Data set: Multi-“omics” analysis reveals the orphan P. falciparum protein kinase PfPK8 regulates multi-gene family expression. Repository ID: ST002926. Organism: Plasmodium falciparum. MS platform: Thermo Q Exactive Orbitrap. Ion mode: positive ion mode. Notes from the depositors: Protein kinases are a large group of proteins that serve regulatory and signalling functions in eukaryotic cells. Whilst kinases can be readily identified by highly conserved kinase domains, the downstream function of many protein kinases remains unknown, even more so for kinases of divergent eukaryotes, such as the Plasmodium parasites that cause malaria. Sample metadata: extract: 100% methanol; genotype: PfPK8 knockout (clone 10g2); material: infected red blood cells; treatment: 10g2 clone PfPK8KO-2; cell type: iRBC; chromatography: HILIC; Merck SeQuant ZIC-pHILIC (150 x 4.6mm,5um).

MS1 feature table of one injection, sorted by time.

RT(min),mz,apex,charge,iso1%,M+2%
14.62,414.292,1.4e5,-,-,-
14.62,372.268,1.4e5,-,-,-
14.62,146.100,1.3e5,-,-,-
14.62,213.178,1.3e5,-,-,-
14.62,123.080,1.1e5,-,-,-
14.63,320.074,2.9e5,-,-,-
14.65,156.027,7.7e5,-,-,-
14.65,239.106,5.9e5,-,-,-
14.65,195.003,5.5e5,-,-,-
14.65,156.059,5.5e5,-,-,-
14.65,271.104,2.9e5,-,-,-
14.65,284.127,2.7e5,-,-,-
14.65,101.071,1.5e5,-,-,-
14.65,258.181,1.4e5,-,-,-
14.65,321.165,1.3e5,-,-,-
14.65,191.066,1.3e5,-,-,-
14.66,157.074,6.5e5,-,-,-
14.66,145.049,6.1e5,-,-,-
14.66,230.095,4.1e5,-,-,-
14.66,300.204,2.9e5,-,-,-
14.66,98.984,2.7e5,-,-,-
14.66,262.068,2.6e5,-,-,-
14.66,441.160,2.3e5,-,-,-
14.66,127.039,2.1e5,-,-,-
14.66,306.075,1.8e5,-,-,-
14.66,216.622,1.8e5,-,-,-
14.68,274.103,1.1e6,1,13,-
14.68,419.177,8.1e5,1,25,-
14.68,129.066,4.5e5,-,-,-
14.68,350.149,4.5e5,-,-,-
14.68,328.117,4.0e5,-,-,-
14.68,134.054,3.1e5,-,-,-
14.68,299.220,3.1e5,-,-,-
14.68,285.119,2.2e5,-,-,-
14.68,334.259,1.7e5,-,-,-
14.68,349.766,1.5e5,-,-,-
14.68,378.211,1.4e5,-,-,-
14.68,419.315,1.3e5,-,-,-
14.68,367.017,1.3e5,-,-,-
14.69,173.021,1.2e6,-,-,-
14.69,498.256,6.4e5,1,26,-
14.69,198.078,2.4e5,-,-,-
14.69,333.177,2.1e5,-,-,-
14.69,462.348,1.3e5,-,-,-
14.71,116.034,1.2e6,-,-,-
14.71,267.082,3.7e5,-,-,-
14.72,156.087,7.0e5,-,-,-
14.72,474.219,6.3e5,-,-,-
14.72,314.108,6.1e5,-,-,-
14.72,378.069,5.3e5,-,-,-
14.72,88.039,5.3e5,-,-,-
14.72,630.070,2.8e5,-,-,-
14.72,253.121,2.6e5,-,-,-
14.74,86.096,3.8e5,-,-,-
14.74,177.091,2.5e5,-,-,-
14.74,249.631,1.5e5,-,-,-
14.76,741.126,8.5e5,1,32,-
14.76,339.092,3.7e5,-,-,-
14.76,100.112,3.0e5,-,-,-
14.76,234.133,3.0e5,-,-,-
14.76,813.138,2.3e5,-,-,-
14.76,156.042,1.6e5,-,-,-
14.77,356.086,5.8e5,-,-,-
14.77,613.296,5.6e5,-,-,-
14.77,491.157,2.7e5,-,-,-
14.79,608.088,1.4e6,1,21,-
14.79,791.154,1.1e6,-,-,-
14.79,458.081,8.9e5,-,-,-
14.79,611.103,6.6e5,-,-,-
14.79,222.029,6.4e5,-,-,-
14.79,339.109,5.8e5,-,-,-
14.79,530.091,4.1e5,-,-,-
14.79,386.118,3.2e5,-,-,-
14.80,339.143,1.2e6,-,-,-
14.80,483.149,8.2e5,-,-,-
14.80,86.096,6.6e5,-,-,-
14.80,412.796,4.7e5,-,-,-
14.80,339.252,3.5e5,-,-,-
14.82,389.120,1.1e6,-,-,-
14.82,185.059,7.8e5,-,-,-
14.82,187.081,4.7e5,-,-,-
14.82,974.218,4.4e5,-,-,-
14.83,691.175,9.3e5,-,-,-
14.83,395.161,6.9e5,-,-,-
14.83,296.172,6.6e5,-,-,-
14.83,378.124,1.8e5,-,-,-
14.85,300.084,1.3e6,-,-,-
14.85,427.106,6.4e5,-,-,-
14.85,356.257,5.0e5,-,-,-
14.85,166.062,3.8e5,-,-,-
14.88,342.069,4.4e5,-,-,-
14.88,91.784,1.7e5,-,-,-
14.90,331.254,1.3e6,2,38,-
14.90,104.107,7.5e5,-,-,-
14.90,250.119,4.4e5,-,-,-
14.91,341.764,9.0e5,-,-,-
14.91,148.589,5.9e5,-,-,-
14.91,130.159,1.2e5,-,-,-
14.93,471.112,4.3e5,-,-,-
14.93,300.204,3.5e5,-,-,-
